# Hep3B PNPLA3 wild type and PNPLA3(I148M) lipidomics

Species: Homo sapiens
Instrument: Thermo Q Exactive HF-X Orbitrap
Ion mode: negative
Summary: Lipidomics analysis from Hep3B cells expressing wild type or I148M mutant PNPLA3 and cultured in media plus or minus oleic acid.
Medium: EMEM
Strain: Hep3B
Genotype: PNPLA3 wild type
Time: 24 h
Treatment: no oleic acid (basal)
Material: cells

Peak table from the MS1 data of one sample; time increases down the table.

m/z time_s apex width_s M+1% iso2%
1341.8257 842 8.6e4 10 82 33
212.9104 842 8.1e4 22 - -
264.9343 842 7.8e4 43 - -
378.9183 842 6.7e4 22 - -
1497.9018 842 4.6e4 6 72 42
314.1122 842 3.7e4 26 - -
224.8799 842 3.7e4 21 - -
868.6528 843 2.6e5 7 53 10
329.0325 843 1.9e5 30 - -
299.9189 843 1.4e5 36 16 -
829.5803 843 1.4e5 32 - -
792.6068 843 9.9e4 22 - -
241.9959 843 8.8e4 41 - -
929.6132 843 8.0e4 6 47 -
822.6478 843 6.2e4 6 40 -
1018.7045 843 4.9e4 6 - -
936.6412 843 3.8e4 6 65 -
988.6938 844 1.2e5 7 56 25
310.9309 844 1.1e5 36 - -
316.9476 844 8.3e4 29 - -
407.1685 844 6.3e4 35 - -
204.9399 844 4.6e4 43 - -
359.0707 844 3.8e4 34 - -
862.6080 845 2.4e5 7 49 -
904.6193 845 1.5e5 8 53 -
674.4843 845 5.3e4 36 - -
751.5381 845 4.1e4 5 - -
930.5464 846 1.7e5 6 52 13
753.5763 846 1.5e5 14 47 -
924.5293 846 1.0e5 7 51 -
998.5328 846 9.5e4 5 - -
1159.7189 846 9.0e4 10 55 -
446.9057 846 4.4e4 26 - -
1066.5198 846 3.9e4 5 - -
685.5893 847 1.7e5 14 47 -
992.5160 847 7.8e4 5 40 -
736.5848 847 7.3e4 34 - -
730.5655 848 2.1e5 6 50 -
752.5609 848 9.0e4 8 - -
737.5813 848 6.8e4 36 - -
1060.5028 848 5.0e4 7 - -
908.5574 848 4.4e4 6 74 -
667.5137 848 4.1e4 53 - -
743.6344 848 3.9e4 11 - -
662.5734 849 2.7e5 6 52 -
233.9302 849 6.5e4 26 - -
549.2976 849 6.5e4 27 - -
236.9298 849 6.3e4 34 - -
219.8782 849 5.7e4 28 - -
665.6208 849 5.4e4 7 - -
951.6113 849 4.4e4 10 - -
243.1599 849 4.0e4 9 - -
891.5964 850 3.8e5 7 64 23
912.5734 850 7.8e4 4 63 -
769.4767 850 6.9e4 6 - -
1066.6720 850 6.3e4 6 80 -
812.5845 850 6.3e4 24 - -
918.6161 850 5.9e4 14 - -
657.4748 850 5.7e4 24 61 -
221.1542 850 5.2e4 21 - -
227.0921 850 5.1e4 24 - -
528.4699 850 4.8e4 10 - -
904.5306 850 3.2e5 7 45 -
859.5820 850 1.5e5 15 57 -
972.5181 850 1.3e5 7 58 -
1538.1149 850 7.8e4 5 112 53
715.6127 850 6.2e4 40 - -
825.6346 850 5.8e4 17 - -
826.5168 850 4.7e4 8 - -
250.9644 850 4.6e4 24 - -
221.8784 850 3.8e4 32 - -
1095.8524 851 2.7e5 9 72 39
762.6007 851 2.4e5 18 39 -
898.5138 851 2.1e5 7 49 -
777.6335 851 2.0e5 22 46 -
1465.8386 851 1.5e5 8 100 43
852.5168 851 1.1e5 6 49 -
966.5004 851 9.4e4 8 62 -
882.5419 851 9.4e4 8 53 -
727.6470 851 7.3e4 45 - -
1075.8842 851 6.9e4 11 69 -
742.6314 851 6.8e4 27 - -
1040.5043 851 6.6e4 6 78 -
768.1523 851 6.4e4 6 - -
774.8006 851 6.4e4 7 - -
762.3847 851 6.1e4 6 - -
629.4432 851 5.1e4 25 - -
950.5241 851 5.0e4 6 - -
595.3252 851 4.4e4 7 - -
1108.4920 851 3.8e4 6 - -
1164.7621 852 3.0e5 7 69 29
1024.6605 852 2.4e5 8 67 23
865.5797 852 2.1e5 6 - -
1351.8438 852 1.6e5 7 85 49
811.5818 852 1.2e5 13 - -
1034.4869 852 7.5e4 7 - -
1044.8555 852 5.1e4 14 81 -
744.5948 852 5.0e4 8 - -
723.4971 852 4.1e4 30 - -
932.6379 853 1.4e5 14 69 -
991.6577 853 8.3e4 6 66 -
626.5287 853 5.3e4 5 40 -
895.6310 853 4.2e4 6 - -
230.9858 853 4.1e4 55 - -
486.9967 853 4.1e4 34 - -
202.9391 853 3.8e4 32 - -
1196.7874 854 9.3e4 7 96 -
653.5479 854 6.0e4 4 - -
965.6213 854 5.9e4 5 - -
897.6314 855 3.0e5 11 51 14
826.6399 855 2.6e5 9 47 -
840.6130 855 2.5e5 13 51 23
769.6235 855 1.6e5 12 - -
590.5515 855 1.0e5 6 - -
959.5996 855 5.3e4 9 - -
496.4816 855 5.0e4 21 - -
771.6286 855 3.7e4 7 - -
872.6197 856 1.2e5 11 - -
226.9655 856 1.0e5 74 - -
943.6267 856 8.7e4 8 57 -
751.5313 856 3.9e4 7 - -
934.6537 857 1.3e5 17 58 -
866.6282 857 1.2e5 11 - -
673.4815 857 1.1e5 52 - -
886.5584 857 6.9e4 6 - -
547.2970 857 5.6e4 24 - -
1104.5557 857 4.4e4 6 - -
1367.8403 858 1.0e5 7 103 45
744.6153 858 6.5e4 3 - -
1037.5735 858 6.2e4 9 - -
868.6520 858 4.9e4 6 - -
871.6175 859 2.8e5 24 - -
834.0576 859 4.6e4 5 - -
965.6425 860 2.5e5 6 64 -
888.5734 860 2.1e5 8 46 -
906.6220 860 1.9e5 13 64 -
743.6046 860 1.7e5 20 - -
786.5270 860 1.2e5 8 48 -
537.5250 860 5.6e4 50 - -
302.8271 860 5.4e4 10 - -
215.1285 860 4.4e4 21 - -
916.6088 861 1.7e5 6 - -
688.5879 861 1.6e5 6 43 -
936.5497 861 1.1e5 17 63 -
942.5678 861 1.0e5 11 58 -
1591.2362 861 6.1e4 8 - -
885.6281 861 5.3e4 13 - -
906.5454 862 1.3e5 11 46 -
211.0971 862 5.9e4 11 - -
994.5967 863 1.2e5 17 - -
1265.8083 863 1.1e5 4 83 -
647.4654 863 7.8e4 51 - -
900.5260 863 7.4e4 9 82 -
968.5249 863 5.4e4 6 - -
1585.1941 863 5.1e4 5 - -
1594.1971 864 2.0e5 11 77 68
214.3910 864 1.8e5 11 - -
1646.2301 864 1.8e5 9 77 -
849.5980 864 1.5e5 28 - -
925.6536 864 1.1e5 19 - -
988.5790 864 9.8e4 8 - -
1558.1760 865 2.7e5 11 100 46
1030.5529 865 1.2e5 11 - -
795.6358 865 3.5e5 13 52 -
1620.2137 865 2.8e5 19 91 -
1643.2662 865 1.5e5 10 82 -
1516.1293 865 9.6e4 6 - -
824.5816 865 9.2e4 24 - -
662.5728 865 9.0e4 11 - -
947.5895 865 8.0e4 24 - -
1138.7468 866 1.6e5 10 52 -
1507.1485 866 1.5e5 11 - -
774.5914 866 1.3e5 20 - -
294.1792 866 9.1e4 17 - -
829.5218 866 8.8e4 5 - -
302.8314 866 8.1e4 8 - -
208.4029 866 5.8e4 21 - -
902.6011 867 3.2e5 27 26 -
924.6496 867 3.0e5 16 - -
858.5446 867 2.3e5 12 - -
744.9313 867 2.2e5 10 47 -
214.3943 867 1.7e5 11 - -
1555.2132 867 1.4e5 8 80 -
832.1840 867 1.0e5 14 148 -
850.6013 867 9.4e4 22 - -
208.1517 867 9.1e4 22 - -
1007.8975 867 5.7e4 22 - -
796.5690 868 1.3e5 9 - -
1689.2040 868 8.8e4 16 - -
302.8273 868 6.7e4 7 - -
1622.2194 869 1.9e5 17 43 -
1600.1481 869 1.4e5 10 110 -
739.6604 869 7.8e4 7 - -
455.4101 869 6.0e4 14 - -
817.5798 870 3.5e5 43 - -
828.5165 870 1.9e5 8 - -
1506.1452 870 1.8e5 10 - -
946.5868 870 1.5e5 24 - -
833.0579 870 1.5e5 12 - -
473.2823 870 1.2e5 16 - -
